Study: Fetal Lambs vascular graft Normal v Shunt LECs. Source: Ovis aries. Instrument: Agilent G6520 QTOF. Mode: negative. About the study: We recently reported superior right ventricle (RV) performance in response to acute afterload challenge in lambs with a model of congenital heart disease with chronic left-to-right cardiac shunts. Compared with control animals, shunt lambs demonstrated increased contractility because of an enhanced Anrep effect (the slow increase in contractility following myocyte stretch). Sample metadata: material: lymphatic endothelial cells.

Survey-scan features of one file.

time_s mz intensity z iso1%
521 192.993 3.9e3 - -
521 193.029 2.3e3 - -
538 202.987 1.7e3 - -
548 221.017 8.4e3 - -
554 232.924 2.4e3 - -
555 247.043 1.8e3 - -
557 1031.979 2.1e3 - -
562 235.006 7.1e3 - -
571 248.973 2.1e4 - -
571 221.012 8.3e3 - -
580 176.045 1.7e3 - -
581 135.971 1.7e3 - -
582 221.007 7.9e3 - -
588 202.988 1.8e3 - -
591 122.968 2.1e3 - -
597 178.976 2.8e3 - -
597 136.872 1.9e3 - -
602 254.900 1.7e3 - -
605 1040.037 2.1e3 - -
606 188.940 2.1e3 - -
607 880.021 7.6e3 - -
610 807.992 1.8e3 - -
610 706.994 1.8e3 - -
612 221.004 8.5e3 - -
613 179.011 2.6e3 - -
614 437.086 2.0e3 1 27
619 980.018 6.0e5 1 21
619 866.006 4.5e3 - -
619 1030.012 3.3e3 - -
619 171.139 2.0e3 - -
622 188.946 1.8e3 - -
623 232.928 1.7e3 - -
624 154.953 5.2e3 - -
626 207.075 5.1e3 - -
627 171.144 2.0e3 - -
632 248.972 1.7e4 - -
634 283.263 5.2e3 - -
635 242.965 3.3e3 - -
636 207.067 4.9e3 1 17
636 279.232 4.0e3 - -
636 983.993 2.9e3 - -
637 179.011 2.2e3 - -
640 157.123 2.9e3 - -
641 235.005 5.1e3 - -
641 244.966 2.6e3 - -
642 207.000 5.1e3 - -
644 201.025 2.1e3 - -
647 171.138 2.3e3 - -
648 178.978 2.5e3 - -
650 255.233 7.6e3 - -
653 220.989 8.2e3 - -
663 220.999 7.2e3 - -
664 143.107 2.1e3 - -
666 294.905 1.9e3 - -
667 176.987 2.2e3 - -
669 221.020 6.0e3 - -
676 207.003 4.6e3 - -
676 263.035 1.9e3 - -
677 179.009 1.8e3 - -
686 294.903 4.1e3 - -
690 141.016 7.6e3 - -
692 235.006 3.4e3 - -
693 59.014 3.7e3 - -
694 176.986 2.8e3 - -
696 162.973 2.2e3 - -
697 188.939 1.3e4 - -
697 116.962 3.6e3 - -
697 228.932 3.5e3 - -
697 127.001 2.0e3 - -
700 968.003 6.3e3 - -
702 334.895 1.9e3 - -
705 178.978 2.7e3 - -
708 122.967 6.2e3 - -
711 235.007 2.4e3 - -
716 206.972 6.1e3 - -
728 220.988 7.3e3 - -
728 221.019 5.0e3 - -
730 967.001 3.2e4 - -
736 966.001 1.4e5 - -
736 207.002 4.5e3 - -
738 221.019 5.5e3 - -
750 866.006 4.2e3 - -
759 220.989 8.0e3 - -
759 207.002 4.2e3 - -
764 136.872 1.7e3 - -
767 221.020 5.9e3 - -
784 221.020 5.5e3 - -
789 220.989 7.6e3 - -
790 221.001 7.0e3 - -
795 207.005 4.2e3 - -
796 263.037 1.7e3 - -
803 201.024 1.7e3 - -
807 221.001 6.5e3 - -
810 207.003 3.6e3 - -
816 562.034 1.3e4 1 22
817 540.052 6.4e4 1 18
817 662.099 3.5e4 1 28
818 684.080 4.1e3 1 28
819 578.008 2.0e3 - -
822 244.965 2.2e3 - -
823 983.996 2.8e3 - -
824 248.975 7.4e3 - -
831 249.011 3.4e3 - -
832 179.011 1.9e3 - -
839 221.008 6.4e3 - -
842 249.012 3.5e3 - -
845 207.008 4.1e3 - -
845 178.977 1.9e3 - -
850 248.972 7.9e3 - -
870 154.947 7.6e3 - -
872 221.012 6.9e3 - -
875 235.005 6.4e3 - -
880 179.012 2.0e3 - -
895 221.013 6.6e3 - -
896 232.924 5.2e3 - -
901 265.147 1.8e3 - -
907 306.075 1.9e3 - -
913 179.009 1.9e3 - -
914 292.890 2.5e3 - -
918 221.017 7.2e3 - -
921 194.906 4.9e3 - -
922 272.883 2.2e3 - -
928 309.102 2.3e3 - -
929 272.885 2.1e3 - -
930 265.148 1.7e3 - -
946 254.900 1.7e3 - -
948 187.096 1.9e3 - -
953 171.138 1.7e3 - -
955 117.019 1.1e4 1 6
956 275.021 2.3e3 - -
956 139.001 2.0e3 - -
957 133.014 5.7e4 1 5
957 115.003 1.5e4 1 6
957 71.014 3.2e3 - -
957 314.964 2.8e3 - -
957 154.991 2.3e3 - -
961 542.068 4.6e3 1 20
963 236.989 4.1e3 1 17
963 983.996 2.6e3 - -
965 173.008 2.7e3 - -
966 138.983 4.0e3 - -
966 182.995 2.1e3 - -
967 171.006 3.4e4 - -
967 229.012 2.4e4 1 7
967 401.024 7.4e3 1 12
967 326.961 5.9e3 - -
967 249.015 5.9e3 - -
967 384.966 4.1e3 1 22
967 212.961 2.4e3 - -
967 270.966 2.1e3 - -
967 78.959 2.1e3 - -
967 404.943 1.8e3 - -
968 343.019 5.3e3 - -
968 192.995 5.2e3 - -
968 459.030 5.0e3 - -
968 212.964 2.3e3 - -
969 96.969 8.3e3 - -
969 806.119 7.5e3 - -
969 207.009 7.2e3 1 8
970 437.054 4.5e3 - -
970 495.060 3.1e3 - -
970 431.035 2.4e3 - -
970 172.007 1.9e3 - -
971 784.149 6.3e4 1 34
971 437.058 4.0e3 - -
971 264.039 3.6e3 - -
971 260.025 2.3e3 - -
971 388.965 1.9e3 - -
971 193.983 1.7e3 - -
972 265.042 5.4e4 - -
972 391.572 4.7e3 2 38
972 531.091 3.1e3 - -
973 519.048 1.7e3 - -
974 259.022 3.0e4 - -
974 118.942 4.1e3 - -
974 525.071 3.8e3 1 13
974 549.062 1.7e3 - -
975 289.032 3.0e4 1 9
975 363.009 1.3e4 - -
975 356.989 7.4e3 1 10
975 174.939 3.5e3 - -
975 555.079 2.4e3 - -
976 386.999 6.5e3 - -
976 141.013 1.7e3 - -
977 254.902 2.0e3 - -
979 252.913 5.7e3 1 13
980 248.972 5.0e3 - -
980 348.905 1.7e3 - -
981 288.951 4.7e3 1 18
982 366.926 2.2e3 - -
982 194.899 1.7e3 - -
994 141.016 1.7e3 - -
995 346.055 7.4e4 1 13
995 368.036 5.7e3 1 21
995 693.115 2.2e3 1 32
997 121.029 1.6e5 1 8
997 165.019 1.4e5 1 9
997 77.040 1.1e4 1 12
999 187.001 4.1e3 1 11
1028 174.955 1.7e3 - -
1033 292.890 1.8e3 - -
1035 192.993 3.8e3 - -
1044 263.035 3.6e3 - -
1044 194.908 3.4e3 - -
1049 179.013 2.8e3 - -
1051 384.031 7.5e3 - -
1051 171.138 1.8e3 - -
1052 362.050 7.1e4 1 13
1053 440.026 3.1e3 - -
1053 518.003 1.9e3 1 31
1057 157.123 2.3e3 - -
1073 292.891 2.4e3 - -
1077 232.924 3.4e3 - -
1087 474.843 1.9e3 1 38
1089 275.017 4.8e4 1 8
1089 297.000 5.6e3 1 9
1089 396.860 2.4e3 - -
1089 316.973 1.7e3 - -
1097 179.020 3.6e3 - -
1099 173.008 9.7e3 - -
1099 111.008 2.5e3 - -
1100 294.994 3.2e3 - -
1100 377.992 2.9e3 - -
1100 196.037 2.7e3 - -
1100 213.001 1.9e3 - -
1101 191.019 6.9e4 1 8
1101 117.019 3.8e3 - -
1101 179.021 3.2e3 - -
1101 154.995 2.3e3 - -
1102 197.039 9.3e4 - -
1102 116.025 1.4e4 - -
1102 134.037 3.2e3 - -
1102 780.024 2.4e3 1 24
1102 147.029 2.0e3 - -
1102 196.035 2.0e3 - -
1102 199.044 1.9e3 - -
1103 764.047 8.2e3 1 29
1103 193.010 3.0e3 - -
1103 372.970 2.8e3 1 17
1103 129.020 2.5e3 - -
1103 300.016 2.4e3 - -
1103 219.018 1.9e3 - -
1104 742.066 5.3e4 1 26
1104 620.019 1.8e4 1 20
1104 301.012 9.1e3 - -
1105 309.506 2.9e3 - -
1105 417.097 2.3e3 - -
1106 378.990 1.0e4 1 14
1107 192.993 2.9e3 - -
1108 193.022 2.1e3 - -
1114 226.942 2.2e3 - -
1114 366.935 1.8e3 - -
1123 207.066 3.5e3 1 15
1124 244.965 2.6e3 - -
1125 184.985 1.6e4 1 5
1125 340.942 2.9e3 - -
1126 262.962 2.7e3 - -
1131 192.993 2.7e3 - -
1133 122.032 2.5e3 - -
1134 983.993 2.4e3 1 26
1136 165.019 2.2e4 - -
1137 235.008 4.7e3 - -
1141 77.040 2.0e3 - -
1145 322.929 6.7e3 1 24
1145 433.294 2.5e3 - -
1146 244.956 6.4e3 - -
1146 78.959 4.0e3 - -
1146 400.906 3.1e3 - -
1146 226.941 3.0e3 1 23
1147 166.975 8.7e3 1 16
1147 148.965 2.9e3 - -
1147 174.954 1.8e3 - -
1149 156.939 3.0e3 - -
1149 192.882 1.7e3 - -
1150 234.915 1.9e3 - -
1153 463.020 2.4e3 - -
1154 448.001 6.7e3 1 13
1154 157.123 2.3e3 - -
1154 158.924 1.7e3 - -
1155 426.021 6.9e4 1 14
1155 441.039 2.2e4 - -
1155 440.039 4.9e3 - -
1155 503.998 3.1e3 1 26
1163 235.010 4.1e3 - -
1163 193.000 2.5e3 - -
1172 166.023 2.1e3 - -
1187 338.987 1.9e4 1 9
1187 360.970 3.0e3 - -
1187 398.951 1.7e3 - -
1190 192.993 2.3e3 - -
1191 192.997 2.4e3 - -
1191 412.828 1.9e3 - -
1192 193.025 1.7e3 - -
1195 352.856 1.7e3 - -
1196 706.993 1.7e3 - -
1196 194.888 1.7e3 - -
1199 433.537 2.9e3 2 40
1199 832.079 1.8e3 - -
1200 808.117 7.0e4 1 28
1200 403.555 5.6e4 2 29
1200 830.098 8.2e3 1 34
1200 414.547 4.1e3 - -
1202 519.992 2.4e3 - -
1202 134.047 2.4e3 - -
1202 472.527 2.1e3 2 47
1204 442.016 4.7e4 1 14
1204 463.996 5.0e3 1 19
1205 235.004 3.7e3 - -
1205 387.548 3.6e3 1 17
1206 194.937 1.8e3 - -
1206 193.028 1.8e3 - -
1207 776.106 4.3e3 1 22
1209 744.081 2.1e3 1 27
1214 235.014 3.3e3 - -
1221 235.011 3.6e3 - -
1223 141.016 1.8e3 - -
1234 193.027 1.8e3 - -
1237 194.936 1.8e3 - -
1244 414.857 1.8e3 - -
1247 706.995 1.7e3 - -
1248 194.937 2.3e3 - -
1250 193.029 1.7e3 - -
1259 516.020 3.3e3 - -
1261 505.986 2.4e4 1 14
1261 527.964 5.3e3 - -
1261 426.021 3.2e3 1 17
1261 414.861 2.3e3 - -
1264 192.993 2.5e3 - -
1264 193.026 1.8e3 - -
1266 194.883 2.0e3 - -
1267 412.828 2.5e3 - -
1267 414.866 2.2e3 1 33
1268 194.888 1.8e3 - -
1279 192.884 1.9e3 - -
1281 235.004 3.0e3 - -
1284 605.993 1.7e3 - -
1290 414.861 2.2e3 - -
1294 194.883 2.1e3 - -
1296 193.028 1.9e3 - -
1301 440.860 1.9e3 - -
1307 521.980 1.7e4 1 14
1307 543.958 3.7e3 1 28
1307 473.846 2.0e3 - -
1308 442.015 3.2e3 1 21
1314 414.861 2.1e3 - -
1318 193.027 2.0e3 - -
1319 194.887 1.8e3 - -
1323 276.945 1.7e3 - -
1325 473.844 2.0e3 - -
1330 192.993 2.0e3 - -
1337 194.880 2.0e3 - -
1348 310.901 2.1e3 - -
1354 194.937 2.6e3 - -
1357 186.975 1.9e3 - -
1359 235.025 2.3e3 - -
1366 254.901 1.8e3 - -
1370 216.925 1.7e3 - -
1371 436.859 1.8e3 - -
1373 235.020 2.4e3 - -
1377 194.880 2.2e3 - -
1379 235.024 2.5e3 - -
1381 535.807 1.8e3 - -
1383 193.028 1.9e3 - -
1384 194.883 2.0e3 - -
1389 274.877 1.8e3 - -
1391 192.884 2.2e3 - -
1393 223.022 1.7e3 - -
1397 116.962 2.5e3 - -
1399 174.956 3.1e3 - -
1400 518.849 2.6e3 - -
1402 414.861 2.7e3 - -
1402 293.890 1.8e3 - -
1403 410.855 1.9e3 - -
1403 358.878 1.8e3 - -
1405 258.920 4.4e3 - -
1410 276.948 1.8e3 - -
1411 265.034 2.0e3 - -
1412 196.880 1.7e3 - -
1413 370.869 2.2e3 - -
1415 156.947 2.6e3 - -
1417 192.887 1.7e3 - -
1418 412.832 2.8e3 - -
1421 136.936 6.7e3 - -
1421 173.957 3.5e3 - -
1423 193.023 2.1e3 - -
1424 500.846 1.7e3 - -
1425 155.946 2.8e3 - -
1426 706.993 1.7e3 - -
1427 412.829 3.3e3 - -
1427 352.855 2.7e3 - -
1428 397.863 3.9e3 - -
1429 518.849 2.9e3 - -
1430 232.924 7.6e3 - -
1430 440.865 2.8e3 - -
1432 338.895 2.5e3 - -
1434 534.807 4.2e3 - -
1434 398.862 2.9e3 - -
1434 473.844 2.7e3 - -
1435 414.865 3.3e3 1 36
1436 336.897 1.2e4 - -
